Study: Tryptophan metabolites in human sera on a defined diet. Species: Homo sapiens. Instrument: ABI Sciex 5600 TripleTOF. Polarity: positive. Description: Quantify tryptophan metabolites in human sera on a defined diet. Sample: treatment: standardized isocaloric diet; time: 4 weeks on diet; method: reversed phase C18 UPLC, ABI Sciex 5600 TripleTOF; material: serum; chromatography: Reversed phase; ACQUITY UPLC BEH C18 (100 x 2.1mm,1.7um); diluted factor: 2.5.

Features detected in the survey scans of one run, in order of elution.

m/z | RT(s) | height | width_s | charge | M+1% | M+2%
295.187 | 623 | 8.3e2 | 14 | - | - | -
330.304 | 623 | 7.4e2 | 12 | - | - | -
129.066 | 623 | 6.5e2 | 9 | - | - | -
253.172 | 623 | 3.3e2 | 37 | - | - | -
252.165 | 623 | 2.1e2 | 14 | - | - | -
127.052 | 623 | 1.2e2 | 23 | - | - | -
137.077 | 623 | 8.0e1 | 21 | - | - | -
239.265 | 623 | 7.9e1 | 30 | - | - | -
102.963 | 623 | 6.8e1 | 32 | - | - | -
259.268 | 626 | 6.6e2 | 9 | - | - | -
383.340 | 626 | 6.1e2 | 9 | - | - | -
373.267 | 626 | 5.2e2 | 16 | - | - | -
190.954 | 626 | 4.8e2 | 18 | - | - | -
95.093 | 626 | 4.3e2 | 9 | - | - | -
353.326 | 626 | 3.6e2 | 9 | - | - | -
375.282 | 626 | 3.3e2 | 25 | - | - | -
223.157 | 626 | 2.8e2 | 12 | - | - | -
140.001 | 626 | 2.7e2 | 9 | - | - | -
163.129 | 626 | 2.6e2 | 14 | - | - | -
315.219 | 626 | 2.2e2 | 9 | - | - | -
155.019 | 626 | 2.0e2 | 12 | - | - | -
137.145 | 626 | 1.8e2 | 18 | - | - | -
186.008 | 626 | 1.7e2 | 11 | - | - | -
158.100 | 626 | 1.7e2 | 21 | - | - | -
172.012 | 626 | 1.7e2 | 16 | - | - | -
119.097 | 626 | 1.6e2 | 21 | - | - | -
225.172 | 626 | 1.6e2 | 21 | - | - | -
235.448 | 626 | 1.6e2 | 7 | - | - | -
86.066 | 626 | 1.6e2 | 44 | - | - | -
81.076 | 626 | 1.5e2 | 14 | - | - | -
121.112 | 626 | 1.5e2 | 23 | - | - | -
306.245 | 626 | 1.5e2 | 18 | - | - | -
133.114 | 626 | 1.4e2 | 28 | - | - | -
131.131 | 626 | 1.3e2 | 16 | - | - | -
224.195 | 626 | 1.3e2 | 16 | - | - | -
102.099 | 626 | 1.2e2 | 28 | - | - | -
123.109 | 626 | 1.2e2 | 60 | - | - | -
240.120 | 626 | 1.0e2 | 23 | - | - | -
135.959 | 626 | 9.8e1 | 37 | - | - | -
298.169 | 626 | 8.7e1 | 12 | - | - | -
